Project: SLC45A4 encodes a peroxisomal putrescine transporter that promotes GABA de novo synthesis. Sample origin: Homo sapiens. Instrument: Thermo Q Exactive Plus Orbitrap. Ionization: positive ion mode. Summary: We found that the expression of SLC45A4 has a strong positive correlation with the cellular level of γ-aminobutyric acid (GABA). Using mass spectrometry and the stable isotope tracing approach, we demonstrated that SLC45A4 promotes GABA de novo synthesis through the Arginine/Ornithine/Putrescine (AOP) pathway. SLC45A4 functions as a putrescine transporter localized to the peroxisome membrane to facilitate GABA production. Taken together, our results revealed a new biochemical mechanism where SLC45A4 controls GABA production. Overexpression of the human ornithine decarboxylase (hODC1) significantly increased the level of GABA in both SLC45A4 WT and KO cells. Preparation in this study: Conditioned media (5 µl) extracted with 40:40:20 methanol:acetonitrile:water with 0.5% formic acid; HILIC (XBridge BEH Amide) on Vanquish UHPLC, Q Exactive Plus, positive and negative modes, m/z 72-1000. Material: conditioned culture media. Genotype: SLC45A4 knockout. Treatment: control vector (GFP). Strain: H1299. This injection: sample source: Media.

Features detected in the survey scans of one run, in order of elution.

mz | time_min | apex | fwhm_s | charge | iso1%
612.941 | 2.42 | 1.4e5 | 3 | 1 | 53
593.938 | 2.42 | 1.3e5 | 2 | - | -
567.942 | 2.42 | 1.3e5 | 5 | - | -
573.912 | 2.42 | 1.2e5 | 3 | - | -
668.822 | 2.42 | 1.1e5 | 3 | - | -
593.906 | 2.42 | 1.0e5 | 3 | - | -
495.869 | 2.42 | 9.8e4 | 4 | - | -
556.886 | 2.42 | 8.8e4 | 2 | - | -
586.964 | 2.42 | 8.2e4 | 3 | - | -
577.872 | 2.42 | 8.1e4 | 8 | - | -
180.979 | 2.42 | 7.9e4 | 61 | - | -
617.888 | 2.42 | 7.5e4 | 3 | - | -
685.849 | 2.42 | 6.8e4 | 7 | - | -
600.922 | 2.42 | 5.1e4 | 3 | - | -
564.891 | 2.42 | 4.8e4 | 2 | - | -
799.766 | 2.42 | 4.7e4 | 3 | - | -
478.861 | 2.43 | 1.1e5 | 7 | - | -
596.916 | 2.43 | 4.9e4 | 6 | - | -
738.950 | 2.43 | 4.6e4 | 2 | - | -
488.395 | 2.47 | 5.6e4 | 67 | - | -
167.082 | 2.51 | 6.2e4 | 12 | - | -
133.983 | 2.52 | 1.0e5 | 58 | - | -
150.055 | 2.54 | 1.4e5 | 9 | - | -
556.886 | 2.55 | 5.4e4 | 2 | - | -
512.896 | 2.55 | 5.4e4 | 3 | - | -
89.055 | 2.55 | 4.8e4 | 11 | - | -
168.138 | 2.55 | 4.5e4 | 63 | - | -
342.168 | 2.55 | 4.9e4 | 8 | - | -
620.885 | 2.56 | 6.9e4 | 2 | - | -
577.913 | 2.56 | 6.9e4 | 3 | - | -
101.108 | 2.56 | 6.8e4 | 10 | - | -
593.938 | 2.56 | 6.8e4 | 2 | - | -
668.823 | 2.56 | 6.6e4 | 2 | - | -
595.914 | 2.56 | 6.3e4 | 4 | - | -
593.905 | 2.56 | 5.8e4 | 2 | - | -
586.964 | 2.56 | 5.0e4 | 3 | - | -
589.962 | 2.56 | 5.0e4 | 3 | - | -
574.938 | 2.56 | 4.8e4 | 2 | - | -
238.165 | 2.59 | 4.9e4 | 20 | - | -
267.172 | 2.61 | 4.7e4 | 45 | - | -
183.010 | 2.61 | 7.0e4 | 70 | - | -
229.987 | 2.61 | 5.8e4 | 56 | - | -
243.083 | 2.63 | 5.3e4 | 72 | - | -
612.941 | 2.64 | 2.2e5 | 4 | 1 | 37
595.914 | 2.64 | 1.5e5 | 4 | 1 | 35
242.023 | 2.64 | 1.3e5 | 59 | - | -
586.964 | 2.64 | 9.3e4 | 4 | - | -
495.869 | 2.64 | 9.2e4 | 4 | - | -
556.886 | 2.64 | 8.0e4 | 3 | - | -
600.923 | 2.64 | 5.9e4 | 4 | - | -
591.938 | 2.64 | 2.2e5 | 2 | 1 | 35
574.912 | 2.64 | 2.2e5 | 2 | 1 | 25
550.915 | 2.64 | 2.0e5 | 3 | 1 | 15
610.932 | 2.64 | 1.8e5 | 2 | 1 | 33
540.890 | 2.64 | 1.7e5 | 4 | - | -
256.014 | 2.64 | 1.7e5 | 6 | - | -
567.942 | 2.64 | 1.6e5 | 3 | - | -
668.823 | 2.64 | 1.3e5 | 2 | - | -
478.861 | 2.64 | 1.3e5 | 4 | - | -
577.872 | 2.64 | 1.1e5 | 2 | - | -
512.896 | 2.64 | 9.4e4 | 4 | - | -
533.886 | 2.64 | 9.1e4 | 4 | - | -
617.887 | 2.64 | 8.7e4 | 2 | - | -
685.849 | 2.64 | 8.6e4 | 2 | - | -
657.945 | 2.64 | 8.0e4 | 2 | - | -
199.999 | 2.64 | 7.9e4 | 66 | - | -
593.905 | 2.64 | 7.8e4 | 3 | - | -
564.890 | 2.64 | 5.8e4 | 3 | - | -
799.766 | 2.64 | 5.3e4 | 3 | - | -
583.896 | 2.64 | 4.8e4 | 3 | - | -
616.917 | 2.64 | 4.7e4 | 1 | - | -
225.196 | 2.64 | 4.6e4 | 14 | - | -
573.912 | 2.65 | 1.3e5 | 4 | - | -
460.312 | 2.65 | 4.6e4 | 19 | - | -
139.018 | 2.70 | 4.7e4 | 46 | - | -
233.079 | 2.72 | 8.2e4 | 169 | - | -
166.073 | 2.72 | 4.5e4 | 6 | - | -
162.907 | 2.75 | 1.2e5 | 60 | - | -
392.288 | 2.75 | 4.5e4 | 18 | - | -
128.954 | 2.75 | 4.5e4 | 3 | - | -
239.089 | 2.76 | 6.6e4 | 66 | - | -
159.028 | 2.78 | 1.2e5 | 6 | - | -
146.019 | 2.78 | 5.0e4 | 62 | - | -
595.914 | 2.79 | 1.1e5 | 6 | 1 | 50
593.905 | 2.79 | 1.1e5 | 4 | - | -
533.886 | 2.79 | 8.5e4 | 3 | - | -
564.890 | 2.79 | 4.6e4 | 2 | - | -
612.941 | 2.80 | 2.0e5 | 4 | 1 | 28
550.915 | 2.80 | 2.0e5 | 4 | - | -
610.932 | 2.80 | 1.8e5 | 3 | - | -
574.912 | 2.80 | 1.8e5 | 3 | 1 | 34
593.938 | 2.80 | 1.4e5 | 3 | - | -
478.860 | 2.80 | 1.3e5 | 4 | - | -
668.822 | 2.80 | 1.2e5 | 4 | - | -
512.896 | 2.80 | 1.1e5 | 3 | - | -
577.872 | 2.80 | 1.0e5 | 5 | - | -
617.887 | 2.80 | 8.0e4 | 4 | - | -
685.849 | 2.80 | 7.0e4 | 3 | - | -
600.922 | 2.80 | 5.6e4 | 2 | - | -
342.239 | 2.80 | 5.5e4 | 63 | - | -
592.939 | 2.80 | 5.2e4 | 2 | - | -
583.896 | 2.80 | 4.8e4 | 3 | - | -
573.912 | 2.80 | 1.3e5 | 3 | - | -
495.869 | 2.80 | 1.0e5 | 4 | - | -
556.886 | 2.80 | 9.0e4 | 3 | - | -
657.945 | 2.80 | 7.2e4 | 4 | - | -
282.155 | 2.80 | 5.3e4 | 133 | - | -
280.954 | 2.81 | 7.3e4 | 59 | - | -
242.100 | 2.81 | 5.1e4 | 27 | - | -
539.883 | 2.81 | 1.9e5 | 4 | - | -
591.938 | 2.81 | 1.7e5 | 3 | - | -
567.942 | 2.81 | 1.4e5 | 4 | - | -
577.913 | 2.81 | 1.3e5 | 4 | - | -
574.938 | 2.81 | 8.9e4 | 4 | - | -
799.766 | 2.81 | 4.8e4 | 3 | - | -
114.067 | 2.82 | 2.5e5 | 10 | - | -
540.890 | 2.82 | 1.6e5 | 4 | - | -
536.886 | 2.82 | 1.3e5 | 4 | - | -
201.997 | 2.82 | 1.0e5 | 48 | - | -
203.934 | 2.83 | 4.9e4 | 58 | - | -
86.061 | 2.84 | 4.6e4 | 2 | - | -
324.275 | 2.85 | 5.2e4 | 9 | - | -
176.997 | 2.85 | 2.6e5 | 63 | - | -
159.970 | 2.86 | 1.3e5 | 66 | - | -
528.181 | 2.86 | 6.3e4 | 15 | - | -
241.973 | 2.87 | 6.6e4 | 60 | - | -
218.023 | 2.88 | 5.6e4 | 51 | - | -
610.932 | 2.89 | 1.2e5 | 2 | - | -
685.849 | 2.89 | 6.2e4 | 2 | - | -
613.944 | 2.90 | 5.8e4 | 1 | - | -
150.113 | 2.90 | 5.4e4 | 10 | - | -
239.978 | 2.91 | 1.5e5 | 64 | - | -
227.992 | 2.91 | 1.3e5 | 60 | - | -
276.003 | 2.91 | 6.4e4 | 53 | - | -
256.024 | 2.91 | 4.4e4 | 23 | - | -
672.409 | 2.91 | 4.6e4 | 6 | - | -
195.149 | 2.92 | 4.5e4 | 53 | - | -
216.028 | 2.92 | 1.3e5 | 61 | - | -
121.040 | 2.92 | 4.7e4 | 46 | - | -
218.007 | 2.96 | 5.8e4 | 33 | - | -
213.160 | 2.96 | 4.7e4 | 10 | - | -
612.941 | 2.97 | 2.3e5 | 4 | 1 | 36
550.915 | 2.97 | 2.0e5 | 4 | - | -
478.861 | 2.97 | 1.6e5 | 4 | - | -
540.891 | 2.97 | 1.5e5 | 4 | - | -
567.942 | 2.97 | 1.5e5 | 4 | - | -
573.912 | 2.97 | 1.5e5 | 4 | - | -
593.938 | 2.97 | 1.5e5 | 4 | - | -
574.913 | 2.97 | 1.4e5 | 4 | - | -
591.938 | 2.97 | 1.4e5 | 3 | - | -
610.932 | 2.97 | 1.3e5 | 3 | - | -
577.872 | 2.97 | 1.1e5 | 6 | - | -
512.896 | 2.97 | 1.1e5 | 4 | - | -
586.964 | 2.97 | 1.1e5 | 4 | - | -
495.869 | 2.97 | 1.0e5 | 4 | - | -
617.887 | 2.97 | 8.2e4 | 4 | - | -
533.887 | 2.97 | 7.2e4 | 4 | - | -
593.905 | 2.97 | 7.2e4 | 3 | - | -
583.896 | 2.97 | 5.7e4 | 3 | - | -
600.922 | 2.97 | 5.6e4 | 4 | - | -
345.931 | 2.97 | 5.3e4 | 3 | - | -
616.918 | 2.97 | 4.6e4 | 2 | - | -
504.338 | 2.97 | 4.5e4 | 32 | - | -
595.915 | 2.98 | 1.3e5 | 4 | 1 | 47
685.849 | 2.98 | 8.7e4 | 2 | - | -
556.886 | 2.98 | 7.5e4 | 4 | - | -
129.019 | 2.98 | 5.4e4 | 119 | - | -
400.254 | 2.98 | 5.1e4 | 49 | - | -
799.766 | 2.98 | 5.0e4 | 3 | - | -
230.248 | 2.98 | 4.5e4 | 14 | - | -
657.945 | 2.98 | 7.4e4 | 5 | - | -
139.018 | 2.98 | 4.6e4 | 16 | - | -
127.073 | 3.01 | 4.9e4 | 9 | - | -
197.961 | 3.05 | 4.9e4 | 4 | - | -
116.107 | 3.05 | 4.9e4 | 37 | - | -
610.932 | 3.06 | 1.3e5 | 2 | - | -
201.074 | 3.06 | 1.1e5 | 8 | - | -
593.905 | 3.06 | 5.6e4 | 5 | - | -
366.140 | 3.06 | 4.5e4 | 11 | - | -
297.936 | 3.06 | 4.7e4 | 7 | - | -
254.124 | 3.07 | 5.2e4 | 101 | - | -
187.058 | 3.07 | 4.5e4 | 9 | - | -
153.091 | 3.07 | 5.7e4 | 10 | - | -
210.134 | 3.09 | 2.5e5 | 13 | - | -
156.984 | 3.09 | 1.4e5 | 31 | - | -
129.077 | 3.09 | 1.4e5 | 9 | - | -
214.943 | 3.09 | 9.1e4 | 6 | - | -
233.100 | 3.09 | 5.7e4 | 7 | - | -
216.940 | 3.09 | 5.5e4 | 6 | - | -
115.062 | 3.10 | 5.6e4 | 87 | - | -
344.207 | 3.10 | 5.4e4 | 25 | - | -
243.064 | 3.10 | 5.1e4 | 9 | - | -
174.957 | 3.10 | 1.4e5 | 37 | - | -
211.984 | 3.10 | 6.4e4 | 29 | - | -
297.218 | 3.11 | 1.2e5 | 34 | - | -
718.023 | 3.11 | 9.3e4 | 9 | - | -
720.020 | 3.11 | 7.7e4 | 7 | - | -
716.025 | 3.11 | 7.4e4 | 8 | - | -
176.953 | 3.11 | 5.1e4 | 35 | - | -
722.017 | 3.11 | 4.5e4 | 5 | - | -
